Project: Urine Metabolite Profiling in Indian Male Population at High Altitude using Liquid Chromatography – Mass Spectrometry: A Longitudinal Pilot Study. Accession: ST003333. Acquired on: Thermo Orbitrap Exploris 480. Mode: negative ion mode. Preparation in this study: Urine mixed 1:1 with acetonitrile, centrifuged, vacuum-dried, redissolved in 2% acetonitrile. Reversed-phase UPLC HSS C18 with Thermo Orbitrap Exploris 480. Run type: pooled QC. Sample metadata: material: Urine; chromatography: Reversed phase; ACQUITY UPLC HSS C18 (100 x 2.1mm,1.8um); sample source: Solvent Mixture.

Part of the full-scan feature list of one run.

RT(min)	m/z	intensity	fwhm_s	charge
7.64	298.165	3.7e6	6	-
7.64	377.216	3.0e6	13	-
7.64	703.353	1.8e6	4	-
7.64	355.157	1.8e6	5	-
7.64	259.154	1.8e6	4	-
7.65	183.138	1.1e7	5	-
7.65	781.363	5.2e6	4	1
7.65	229.035	4.6e6	53	-
7.65	145.050	2.4e6	137	-
7.65	519.315	2.0e6	5	-
7.65	727.352	1.8e6	4	-
7.65	251.030	1.8e6	23	-
7.67	425.180	1.4e7	6	-
7.67	445.206	1.3e7	12	1
7.67	311.196	9.6e6	4	-
7.67	448.305	8.6e6	4	-
7.67	427.178	8.0e6	7	1
7.67	779.346	7.9e6	5	1
7.67	215.128	7.8e6	4	-
7.67	387.164	7.5e6	5	-
7.67	639.246	7.4e6	5	1
7.67	343.138	7.4e6	4	-
7.67	767.383	6.5e6	4	-
7.67	755.383	5.9e6	5	-
7.67	355.248	5.8e6	5	-
7.67	439.195	5.5e6	6	-
7.67	129.019	3.0e6	72	-
7.67	323.196	2.6e6	5	-
7.67	379.175	2.3e6	20	-
7.67	330.137	2.1e6	4	-
7.67	391.196	1.9e6	5	-
7.69	285.170	1.1e7	12	1
7.69	823.410	1.0e7	4	1
7.69	257.175	8.5e6	4	-
7.69	391.175	6.8e6	5	1
7.69	319.175	6.3e6	5	-
7.69	343.211	6.0e6	16	-
7.69	364.178	5.9e6	8	-
7.69	349.201	5.1e6	6	-
7.69	509.237	4.1e6	5	-
7.69	307.117	2.1e6	4	-
7.70	827.441	1.3e7	4	-
7.70	347.170	8.6e6	6	-
7.70	771.414	4.0e6	4	-
7.70	493.242	3.9e6	5	-
7.70	381.154	3.9e6	6	-
7.70	782.315	3.4e6	3	-
7.70	979.544	3.0e6	7	-
7.70	299.149	2.7e6	5	-
7.70	353.232	2.4e6	17	-
7.70	412.178	2.3e6	4	-
7.70	612.381	2.3e6	8	-
7.70	262.144	1.9e6	4	-
7.70	706.262	1.8e6	4	-
7.72	229.144	9.9e6	8	1
7.72	807.414	8.8e6	4	-
7.72	302.142	6.7e6	6	1
7.72	467.263	5.1e6	6	-
7.72	515.284	5.0e6	6	-
7.72	499.289	3.7e6	4	-
7.72	785.394	3.7e6	4	-
7.72	376.178	3.6e6	8	-
7.72	355.211	3.5e6	19	-
7.72	429.167	3.0e6	6	-
7.72	449.193	2.9e6	5	-
7.72	207.138	2.1e6	9	-
7.74	447.222	9.5e6	6	1
7.74	365.195	8.1e6	9	1
7.74	367.211	7.0e6	16	1
7.74	185.117	5.4e6	4	-
7.74	314.196	5.2e6	7	-
7.74	433.279	4.6e6	7	-
7.74	457.243	3.5e6	15	1
7.74	751.388	3.2e6	4	-
7.74	467.227	2.9e6	17	-
7.74	739.388	2.8e6	5	-
7.74	765.368	2.4e6	4	-
7.74	380.116	1.9e6	8	-
7.75	297.170	1.1e7	12	1
7.75	464.971	8.8e6	4	-
7.75	273.170	8.7e6	5	-
7.75	462.974	8.1e6	4	-
7.75	369.190	7.7e6	13	1
7.75	253.144	7.1e6	19	1
7.75	332.153	7.0e6	6	-
7.75	356.152	3.8e6	5	-
7.75	497.237	2.7e6	5	-
7.75	466.968	2.7e6	4	-
7.75	151.007	2.5e6	136	-
7.75	293.105	2.4e6	8	-
7.77	162.022	9.0e6	5	-
7.77	367.175	8.0e6	5	1
7.77	396.183	7.3e6	5	-
7.77	433.242	6.0e6	13	-
7.77	327.126	5.5e6	7	-
7.77	167.107	2.5e6	5	-
7.77	326.196	2.5e6	6	-
7.77	195.138	2.3e6	5	-
7.79	299.185	6.8e6	25	-
7.79	325.201	4.8e6	40	-
7.79	1018.538	4.0e6	5	-
7.79	340.211	2.5e6	5	-
7.79	351.216	2.4e6	21	-
7.79	194.045	2.0e6	156	-
7.79	259.154	1.7e6	6	-
7.80	263.058	1.5e7	7	1
7.80	183.138	1.4e7	5	-
7.80	469.225	8.1e6	14	1
7.80	211.097	5.9e6	5	-
7.80	369.227	4.8e6	25	1
7.80	327.216	2.8e6	24	-
7.80	151.061	2.7e6	90	-
7.80	550.243	2.7e6	10	1
7.80	501.233	2.0e6	15	-
7.80	479.263	1.8e6	10	-
7.80	345.227	1.8e6	13	-
7.82	407.279	1.5e7	4	1
7.82	459.222	1.4e7	9	1
7.82	457.189	1.0e7	4	-
7.82	453.284	9.8e6	4	-
7.82	359.170	9.6e6	9	1
7.82	395.170	8.9e6	9	1
7.82	493.279	8.2e6	5	-
7.82	443.255	6.7e6	4	-
7.82	380.189	6.3e6	4	-
7.82	469.242	6.0e6	16	-
7.82	415.214	5.1e6	9	1
7.82	411.237	2.8e6	27	-
7.82	395.242	2.8e6	36	-
7.82	421.258	2.2e6	23	-
7.82	431.263	1.8e6	27	-
7.84	193.086	1.6e7	4	-
7.84	183.102	5.6e6	5	-
7.84	313.201	3.6e6	17	-
7.84	377.105	2.0e6	11	-
7.84	461.274	1.9e6	6	-
7.85	311.185	1.5e7	6	1
7.85	445.243	1.3e7	14	1
7.85	241.144	1.1e7	6	1
7.85	313.147	5.0e6	9	1
7.85	437.053	4.9e6	7	1
7.85	501.223	4.0e6	4	-
7.85	197.154	3.8e6	8	-
7.85	531.280	3.7e6	8	1
7.85	265.143	2.6e6	7	-
7.85	379.211	2.4e6	14	-
7.85	181.071	2.2e6	136	-
7.85	285.133	1.8e6	4	-
7.87	265.107	4.0e6	4	-
7.87	397.258	3.4e6	12	1
7.87	228.160	3.4e6	3	-
7.87	267.159	3.0e6	20	-
7.87	335.185	2.9e6	7	-
7.87	385.131	2.7e6	11	-
7.87	505.336	1.8e6	5	-
7.89	252.159	1.6e7	4	-
7.89	441.211	1.3e7	4	1
7.89	495.258	1.3e7	4	1
7.89	224.061	1.2e7	58	2
7.89	453.211	1.1e7	5	1
7.89	309.170	6.3e6	10	1
7.89	347.170	5.9e6	5	-
7.89	323.185	3.3e6	39	-
7.89	448.305	3.2e6	4	-
7.89	337.201	3.0e6	9	-
7.89	211.133	2.6e6	6	-
7.89	144.066	2.6e6	70	-
7.89	326.142	2.5e6	7	-
7.89	441.284	2.3e6	21	-
7.89	767.383	2.3e6	5	-
7.89	348.126	2.0e6	5	-
7.90	491.284	1.5e7	5	1
7.90	243.159	1.2e7	6	1
7.90	209.154	4.7e6	6	-
7.90	259.190	4.2e6	4	-
7.90	439.268	2.5e6	27	-
7.90	391.211	2.1e6	8	-
7.90	391.175	2.0e6	5	-
7.90	226.390	2.0e6	13	-
7.92	791.420	1.6e7	5	1
7.92	431.182	9.6e6	6	1
7.92	809.430	3.9e6	5	-
7.92	755.419	3.4e6	6	1
7.92	743.420	3.3e6	6	1
7.92	133.050	2.9e6	72	-
7.92	767.420	2.8e6	6	1
7.92	161.045	2.4e6	137	-
7.92	463.193	2.4e6	6	-
7.92	453.165	2.2e6	6	-
7.92	413.253	1.9e6	33	-
7.94	271.154	1.4e7	5	1
7.94	177.055	8.4e6	4	-
7.94	414.220	8.4e6	8	-
7.94	323.022	5.4e6	7	-
7.94	383.206	5.0e6	16	1
7.94	459.258	3.1e6	11	-
7.94	361.185	2.4e6	9	-
7.94	383.242	1.9e6	25	-
7.95	254.175	1.4e7	5	-
7.95	381.190	2.7e6	26	1
7.95	382.131	2.5e6	6	-
7.95	103.040	2.4e6	6	-
7.95	339.216	2.1e6	28	-
7.95	279.159	1.8e6	15	-
7.97	119.035	1.1e7	104	-
7.97	393.227	2.4e6	23	-
7.99	473.274	8.7e6	9	1
7.99	238.076	5.4e6	62	-
7.99	285.206	5.2e6	4	-
7.99	358.168	4.2e6	5	-
7.99	385.185	3.4e6	6	-
7.99	157.050	2.8e6	93	-
7.99	381.227	2.3e6	17	1
7.99	341.141	2.3e6	15	-
7.99	281.138	2.1e6	7	-
7.99	458.238	2.0e6	4	-
8.01	373.185	7.8e6	5	1
8.01	414.149	4.1e6	4	-
8.01	774.386	2.2e6	4	1
8.02	373.222	1.2e7	21	1
8.02	187.097	9.1e6	22	-
8.02	112.985	6.0e6	58	-
8.02	447.258	4.8e6	12	1
8.02	748.353	2.7e6	4	-
8.02	313.165	2.5e6	6	-
8.02	423.274	2.3e6	17	1
8.04	329.151	1.3e7	4	-
8.04	221.154	1.1e7	4	-
8.04	255.159	1.0e7	11	1
8.04	237.032	4.9e6	45	-
8.04	183.138	4.0e6	4	-
8.04	392.152	1.8e6	5	-
8.06	397.185	1.5e7	10	1
8.06	471.240	1.3e7	8	1
8.06	341.196	6.2e6	4	-
8.06	409.185	5.9e6	8	1
8.07	465.248	4.6e6	5	-
8.07	350.196	3.0e6	6	-
8.07	232.058	2.9e6	52	-
8.07	605.331	2.5e6	5	-
8.09	739.353	2.5e6	6	1
8.09	311.222	2.5e6	5	-
8.09	427.131	1.9e6	11	-
8.11	257.175	1.5e7	6	1
8.11	223.133	1.2e7	4	-
8.11	164.835	7.3e6	8	-
8.11	399.201	6.6e6	5	-
8.11	433.198	5.2e6	5	1
8.11	327.180	5.0e6	4	-
8.11	767.402	4.4e6	6	1
8.11	429.961	3.6e6	4	-
8.11	493.279	2.7e6	4	-
8.11	665.352	2.7e6	4	-
8.11	326.196	2.7e6	5	-
8.11	325.081	2.4e6	4	-
8.11	289.105	1.8e6	4	-
8.12	119.035	1.2e7	8	-
8.12	333.206	1.0e7	5	1
8.12	385.222	7.0e6	20	1
8.12	591.352	4.0e6	4	1
8.12	343.211	3.3e6	5	-
8.12	283.190	2.7e6	5	-
8.12	795.451	2.2e6	4	-
8.14	313.110	1.4e7	7	1
8.14	281.175	2.8e6	12	-
8.14	247.133	2.8e6	5	-
8.14	209.117	2.1e6	7	-
8.16	273.170	5.7e6	5	1
8.16	168.989	4.4e6	27	-
8.17	361.222	1.4e7	16	1
8.17	128.035	1.1e7	120	-
8.17	164.835	9.4e6	4	-
8.17	309.170	2.9e6	6	-
8.17	269.175	2.6e6	10	1
8.17	503.284	2.5e6	8	1
8.17	408.183	1.9e6	4	-
8.19	210.076	7.5e6	5	-
8.19	293.179	2.4e6	30	-
8.19	416.165	2.1e6	4	-
8.21	380.188	1.6e7	5	1
8.21	162.022	1.3e7	5	-
8.21	387.237	3.3e6	23	1
8.21	327.162	2.9e6	11	1
8.21	151.061	2.9e6	7	-
8.22	159.066	4.0e6	7	-
8.22	239.128	3.5e6	5	-
8.22	195.138	1.9e6	5	-
8.24	112.985	4.5e6	10	-
8.24	399.237	3.0e6	9	1
8.24	425.289	2.0e6	7	1
8.25	119.035	1.1e7	4	-
8.27	201.112	6.0e6	17	-
8.27	401.126	4.9e6	7	1
8.27	126.031	4.5e6	7	-
8.29	384.184	3.1e6	5	1
8.30	119.035	1.2e7	5	-
8.30	201.801	8.9e6	37	-
8.32	352.212	1.7e6	5	-
8.34	375.237	8.8e6	9	1
8.34	313.237	6.2e6	4	-
8.34	382.204	1.9e6	5	-
8.35	283.190	2.3e6	7	1
8.38	471.240	9.7e6	10	1
8.38	411.237	1.9e6	10	1
8.40	187.097	8.1e6	9	-
8.40	461.237	4.5e6	5	1
8.40	112.985	4.0e6	4	-
8.40	151.061	2.9e6	19	-
8.42	164.835	1.5e7	21	-
8.42	447.237	8.9e6	8	1
8.42	410.199	4.1e6	5	-
8.45	512.267	1.6e7	13	1
8.45	164.836	1.4e7	5	-
8.45	119.035	1.2e7	5	-
8.45	159.066	4.0e6	13	-
8.47	199.097	4.7e6	19	-
8.47	112.985	4.1e6	8	-
8.48	119.035	1.2e7	12	-
8.48	201.801	1.1e7	12	-
8.48	158.846	3.6e6	21	-
8.48	198.808	2.6e6	41	-
8.48	282.206	2.1e6	4	-
8.48	430.294	2.0e6	4	-
8.50	173.081	4.0e6	6	-
8.53	187.097	8.1e6	7	-
8.53	389.253	2.6e6	6	1
8.55	173.081	4.0e6	7	-
8.56	168.989	4.2e6	12	-
8.58	507.211	6.0e6	4	1
8.58	112.985	4.1e6	4	-
8.58	517.240	3.3e6	4	1
8.58	921.495	2.7e6	4	-
8.58	1208.827	2.0e6	4	1
8.61	201.112	6.0e6	25	-
8.63	193.815	5.4e6	42	-
8.65	134.061	5.2e6	9	-
8.65	311.167	2.9e6	50	-
8.66	129.019	2.6e6	26	-
8.66	112.051	2.0e6	133	-
8.68	151.061	3.4e6	16	-
8.69	201.801	1.2e7	14	-
8.71	147.029	2.1e6	106	-
8.73	112.985	4.2e6	16	-
8.74	179.054	6.8e6	4	1
8.74	173.081	4.4e6	18	-
8.74	199.097	3.8e6	7	-
8.74	166.832	2.0e6	71	-
8.76	119.035	1.3e7	22	-
8.76	129.019	2.1e6	4	-
8.78	193.815	5.7e6	14	-
8.78	126.031	4.9e6	17	1
8.78	135.030	1.8e6	10	-
8.79	119.035	1.1e7	7	-
8.81	201.801	1.2e7	4	-
8.81	128.035	1.2e7	19	-
8.82	187.097	8.5e6	16	-
8.82	159.066	4.1e6	17	-
8.87	164.835	1.5e7	13	-
8.89	119.035	1.1e7	5	-
8.90	201.801	1.3e7	8	-
8.90	134.061	4.6e6	16	-
8.90	112.985	3.5e6	4	-
8.90	157.050	2.3e6	5	-
8.94	168.989	4.0e6	22	-
8.95	805.576	1.2e7	63	-
8.95	159.066	3.9e6	12	-
8.95	151.061	3.0e6	8	-
8.97	119.035	1.1e7	6	-
8.99	164.835	1.5e7	5	1
9.00	128.035	1.1e7	4	-
9.00	193.815	6.2e6	9	-
9.02	158.846	3.6e6	61	-
9.07	128.035	1.1e7	7	-
9.07	134.061	4.7e6	7	-
9.08	171.066	2.6e6	55	1
9.08	133.050	2.4e6	60	-
9.11	164.835	1.5e7	21	-
9.11	168.989	5.1e6	5	-
9.11	112.985	4.2e6	18	-
9.11	173.081	3.3e6	4	-
9.11	181.837	2.6e6	83	-
9.13	128.035	1.1e7	4	-
9.13	250.144	3.5e6	4	-
9.15	198.808	3.7e6	49	-
9.16	201.112	5.3e6	11	-
9.16	179.840	2.6e6	86	-
9.18	193.815	6.7e6	7	-
9.18	168.989	4.4e6	4	-
9.18	126.031	4.3e6	5	-
9.18	830.589	2.2e6	50	-
9.20	797.544	2.9e6	63	1
9.21	119.035	1.2e7	10	-
9.21	806.579	3.8e6	62	-
9.23	187.097	6.8e6	9	-
9.24	193.815	6.7e6	7	-
9.24	168.989	5.6e6	7	-
9.24	126.031	4.2e6	18	-
9.24	196.811	2.9e6	70	-
9.26	145.050	1.8e6	28	-
9.28	128.035	1.2e7	46	-
